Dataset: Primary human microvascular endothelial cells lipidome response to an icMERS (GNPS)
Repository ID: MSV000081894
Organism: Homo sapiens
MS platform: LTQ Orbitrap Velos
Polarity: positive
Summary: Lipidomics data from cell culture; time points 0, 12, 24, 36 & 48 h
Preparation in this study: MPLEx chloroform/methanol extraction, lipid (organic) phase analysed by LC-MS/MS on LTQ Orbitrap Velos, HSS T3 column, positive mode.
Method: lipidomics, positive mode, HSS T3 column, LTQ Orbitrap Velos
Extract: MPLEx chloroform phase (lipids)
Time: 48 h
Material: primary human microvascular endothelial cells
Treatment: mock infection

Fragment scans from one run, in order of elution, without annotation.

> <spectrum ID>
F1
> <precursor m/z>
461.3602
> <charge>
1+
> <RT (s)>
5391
peak_mz,relative abundance
321.2378,276
307.2013,444
303.2411,695
289.0424,999
155.1307,615
149.0458,116
141.1172,750
99.0389,314
85.1057,388
$$$$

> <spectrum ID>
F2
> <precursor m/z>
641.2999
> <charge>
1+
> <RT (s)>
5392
peak_mz,relative abundance
624.3885,999
623.6802,292
622.8363,135
583.4609,53
567.4515,41
340.1080,244
267.3246,462
$$$$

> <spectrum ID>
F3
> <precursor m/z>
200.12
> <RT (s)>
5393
peak_mz,relative abundance
183.1414,999
177.9815,65
166.1486,83
159.0768,526
158.0741,86
154.1779,481
140.1646,527
137.0911,87
114.0748,62
103.0514,50
$$$$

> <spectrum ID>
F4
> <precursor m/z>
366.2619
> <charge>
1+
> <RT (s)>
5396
peak_mz,relative abundance
361.3769,253
334.2224,250
321.2972,375
275.7453,243
243.7596,312
197.0585,999
191.1408,247
143.8472,224
$$$$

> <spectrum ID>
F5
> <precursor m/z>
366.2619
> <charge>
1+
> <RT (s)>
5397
peak_mz,relative abundance
349.2833,999
348.2492,390
331.2378,149
322.3318,394
310.0839,96
309.1532,323
308.1845,159
306.9589,296
281.9658,176
267.2271,103
264.9402,112
226.1107,92
163.0439,96
162.1854,118
$$$$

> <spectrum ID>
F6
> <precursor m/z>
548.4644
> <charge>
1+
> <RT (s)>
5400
peak_mz,relative abundance
539.9544,167
531.5431,999
530.5040,784
529.3763,145
490.5741,395
489.2514,328
475.4779,148
464.1717,151
448.3812,150
429.8780,134
348.3142,214
313.3621,284
285.0975,106
250.9736,118
$$$$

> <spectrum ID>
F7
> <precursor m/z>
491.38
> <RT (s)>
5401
peak_mz,relative abundance
483.1053,401
474.4171,454
473.4615,999
453.1677,212
434.9149,307
431.3548,224
406.8434,220
406.1082,231
397.0259,159
379.0807,182
281.2378,185
270.2930,266
231.1685,169
179.0331,171
$$$$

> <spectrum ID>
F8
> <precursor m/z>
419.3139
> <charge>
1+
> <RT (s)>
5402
peak_mz,relative abundance
402.3983,224
401.4453,312
363.1950,69
361.2605,71
359.3618,106
322.2275,70
307.1938,135
293.1880,327
289.2090,250
279.1888,95
275.1900,999
261.1414,357
149.0445,222
127.0848,942
$$$$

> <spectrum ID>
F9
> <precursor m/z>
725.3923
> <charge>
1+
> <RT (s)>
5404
peak_mz,relative abundance
708.4434,381
707.6865,276
707.0224,323
690.6069,101
666.6408,821
627.5759,221
608.7814,859
601.6443,127
594.6473,105
365.3294,221
364.2961,266
351.3270,999
340.0004,175
333.2689,365
$$$$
